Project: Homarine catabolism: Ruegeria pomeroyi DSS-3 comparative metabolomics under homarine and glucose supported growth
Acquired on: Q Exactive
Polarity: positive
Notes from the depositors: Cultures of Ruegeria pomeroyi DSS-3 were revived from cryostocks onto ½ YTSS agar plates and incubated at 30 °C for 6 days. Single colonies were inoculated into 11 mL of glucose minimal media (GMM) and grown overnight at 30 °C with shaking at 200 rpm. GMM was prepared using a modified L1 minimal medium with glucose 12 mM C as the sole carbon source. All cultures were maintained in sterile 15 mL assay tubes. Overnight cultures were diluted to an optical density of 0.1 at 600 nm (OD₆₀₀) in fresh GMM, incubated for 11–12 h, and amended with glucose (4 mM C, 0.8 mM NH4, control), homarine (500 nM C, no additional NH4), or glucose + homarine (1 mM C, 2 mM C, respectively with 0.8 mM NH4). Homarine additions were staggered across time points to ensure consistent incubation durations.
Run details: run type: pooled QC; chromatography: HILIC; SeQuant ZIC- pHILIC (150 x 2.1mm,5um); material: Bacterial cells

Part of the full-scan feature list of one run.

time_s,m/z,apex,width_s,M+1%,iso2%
703,92.071,3.0e4,12,-,-
703,106.053,2.9e4,71,-,-
703,127.062,2.4e4,13,-,-
703,169.058,2.3e4,9,-,-
703,150.103,2.2e4,9,-,-
703,143.082,1.9e4,9,-,-
703,121.076,1.9e4,39,-,-
703,249.016,1.6e4,7,-,-
703,127.050,1.6e4,42,-,-
703,664.116,1.5e4,10,-,-
703,157.097,1.5e4,26,-,-
703,162.009,4.2e4,43,-,-
703,212.143,2.1e4,18,-,-
703,164.101,1.3e4,12,-,-
704,546.181,4.2e4,12,-,-
704,387.971,2.1e4,9,-,-
704,167.154,1.8e4,68,-,-
704,329.280,1.7e4,48,-,-
705,97.084,2.0e4,21,-,-
705,129.139,1.4e4,39,-,-
706,60.067,3.1e4,11,-,-
706,540.164,1.5e4,13,-,-
706,302.019,1.4e4,11,-,-
707,140.037,4.8e4,15,-,-
707,125.108,2.3e4,22,-,-
707,384.115,1.3e4,7,-,-
708,389.973,2.7e4,12,-,-
708,395.118,2.2e4,15,-,-
708,332.162,1.9e4,6,-,-
708,147.080,1.5e4,33,-,-
708,140.107,1.3e4,11,-,-
709,122.027,3.1e4,48,-,-
709,72.045,2.4e4,18,-,-
709,156.102,2.3e4,88,-,-
709,744.129,1.7e4,9,-,-
709,138.969,1.6e4,100,-,-
709,722.148,1.4e4,9,-,-
709,136.971,1.4e4,150,-,-
709,172.153,1.3e4,12,-,-
710,144.066,5.1e4,12,-,-
710,363.036,3.1e4,12,-,-
710,199.181,2.2e4,21,-,-
710,117.114,2.0e4,132,-,-
710,139.050,2.0e4,68,-,-
710,344.014,1.9e4,9,-,-
710,142.123,1.9e4,82,-,-
710,186.107,1.9e4,13,-,-
710,134.097,1.3e4,149,-,-
711,261.121,8.4e4,70,-,-
711,337.153,6.8e4,12,-,-
711,367.991,5.7e4,12,-,-
711,392.116,4.4e4,12,-,-
711,102.046,4.2e4,13,-,-
711,133.059,4.1e4,13,-,-
711,399.128,3.8e4,13,-,-
711,731.302,3.8e4,12,-,-
711,435.104,1.6e4,14,-,-
711,73.048,1.5e4,10,-,-
711,275.175,1.4e4,14,-,-
712,160.061,7.0e4,12,-,-
712,151.070,5.3e4,14,-,-
712,588.234,5.2e4,14,-,-
712,114.055,5.1e4,11,-,-
712,355.164,4.3e4,11,-,-
712,374.195,2.5e4,14,-,-
712,455.123,2.2e4,16,-,-
712,301.132,2.0e4,12,-,-
712,304.248,1.7e4,25,-,-
713,226.011,3.3e4,12,-,-
713,89.042,3.2e4,14,-,-
713,169.080,2.2e4,13,-,-
713,232.019,1.9e4,13,-,-
713,434.137,1.3e4,6,-,-
713,186.185,1.3e4,16,-,-
713,316.285,1.3e4,25,-,-
714,188.055,1.1e5,12,-,-
714,87.045,4.7e4,11,-,-
714,375.139,3.6e4,14,-,-
714,488.201,2.8e4,10,-,-
714,82.053,2.5e4,126,-,-
714,234.185,1.8e4,42,-,-
714,204.118,1.4e4,12,-,-
714,144.138,1.4e4,16,-,-
714,355.368,1.3e4,39,-,-
715,226.180,3.2e4,390,-,-
715,142.050,3.1e4,14,-,-
715,532.165,2.8e4,13,-,-
715,280.103,2.4e4,13,-,-
715,183.027,1.7e4,9,-,-
716,126.103,1.1e5,5,-,-
716,103.087,1.0e5,4,-,-
716,89.072,9.9e4,4,-,-
716,156.991,9.9e4,6,-,-
716,102.067,9.2e4,4,-,-
716,140.082,8.9e4,4,-,-
716,85.077,8.9e4,4,-,-
716,124.087,8.3e4,4,-,-
716,117.103,7.5e4,6,-,-
716,69.045,6.8e4,4,-,-
716,115.087,6.5e4,5,-,-
716,127.087,5.6e4,6,-,-
716,131.082,5.4e4,5,-,-
716,128.082,5.3e4,5,-,-
716,100.051,5.1e4,4,-,-
716,136.087,4.9e4,5,-,-
716,137.082,4.7e4,3,-,-
716,129.102,4.1e4,5,-,-
716,100.087,3.9e4,7,-,-
716,179.035,3.8e4,6,-,-
716,109.076,3.6e4,4,-,-
716,143.082,2.7e4,5,-,-
716,150.103,2.7e4,4,-,-
716,132.077,2.7e4,24,-,-
716,132.102,2.1e4,126,-,-
716,181.033,2.1e4,12,-,-
716,105.068,2.0e4,10,-,-
716,139.087,1.8e4,7,-,-
716,104.107,1.5e4,65,-,-
717,199.991,2.7e4,17,-,-
717,245.079,1.6e4,83,-,-
718,365.105,1.0e5,82,-,-
718,88.040,7.1e4,17,-,-
718,74.024,3.4e4,15,-,-
718,116.035,2.4e4,14,-,-
719,93.041,3.0e4,97,-,-
719,193.095,2.5e4,63,-,-
719,193.983,2.1e4,16,-,-
720,160.097,1.5e4,10,-,-
721,212.022,4.2e4,16,-,-
722,474.894,4.4e4,61,-,-
722,274.932,2.3e4,37,-,-
723,552.871,2.6e4,48,-,-
724,198.037,1.7e4,16,-,-
725,396.916,4.8e4,83,-,-
725,227.064,1.8e4,10,-,-
725,368.883,1.7e4,47,-,-
725,188.032,1.6e4,41,-,-
725,310.113,1.4e4,8,-,-
726,159.076,1.2e5,15,-,-
726,198.085,7.2e4,12,-,-
726,335.064,3.3e4,16,-,-
726,250.178,3.1e4,126,-,-
726,60.067,2.1e4,9,-,-
726,195.003,2.0e4,11,-,-
726,154.123,1.7e4,50,-,-
726,354.096,1.7e4,11,-,-
726,294.962,1.6e4,10,-,-
726,314.075,1.6e4,14,-,-
726,272.980,1.5e4,13,-,-
727,320.083,3.8e4,11,-,-
727,469.938,2.2e4,46,-,-
727,86.097,1.5e4,63,-,-
727,140.011,1.4e4,25,-,-
728,72.081,1.0e5,24,-,-
728,112.062,5.3e4,19,-,-
728,96.056,2.6e4,17,-,-
728,120.056,2.0e4,14,-,-
728,173.021,1.9e4,13,-,-
728,574.852,1.3e4,36,-,-
729,306.129,3.9e4,13,-,-
729,236.072,3.7e4,128,-,-
729,98.985,2.7e4,18,-,-
729,80.948,1.9e4,40,-,-
730,105.043,1.1e5,13,-,-
730,391.961,2.8e4,87,-,-
730,328.111,1.4e4,10,-,-
731,106.066,1.3e4,5,-,-
732,243.059,2.4e4,10,-,-
733,140.037,3.9e4,21,-,-
733,182.997,1.8e4,11,-,-
734,184.980,1.4e4,12,-,-
734,276.167,1.3e4,16,-,-
735,189.005,4.6e4,10,-,-
735,162.998,4.0e4,12,-,-
736,116.071,4.9e4,15,-,-
736,332.162,1.6e4,111,-,-
736,148.097,1.4e4,53,-,-
736,192.175,1.3e4,197,-,-
737,98.061,3.0e4,18,-,-
737,232.968,2.0e4,13,-,-
737,259.148,1.5e4,51,-,-
738,316.188,6.9e4,126,21,-
738,325.043,1.6e4,11,-,-
738,172.024,1.5e4,11,-,-
739,195.013,4.5e4,12,-,-
739,127.025,4.4e4,12,-,-
739,277.098,2.4e4,49,-,-
739,60.067,2.0e4,17,-,-
739,142.086,1.3e4,45,-,-
740,190.057,1.8e4,9,-,-
740,246.156,1.7e4,18,-,-
740,170.012,1.7e4,9,-,-
740,258.021,1.6e4,11,-,-
740,238.976,1.6e4,12,-,-
740,213.976,1.5e4,10,-,-
741,294.972,2.6e4,109,-,-
741,267.029,1.9e4,11,-,-
742,84.912,2.1e4,125,-,-
743,232.019,1.7e4,11,-,-
744,235.092,5.4e4,13,-,-
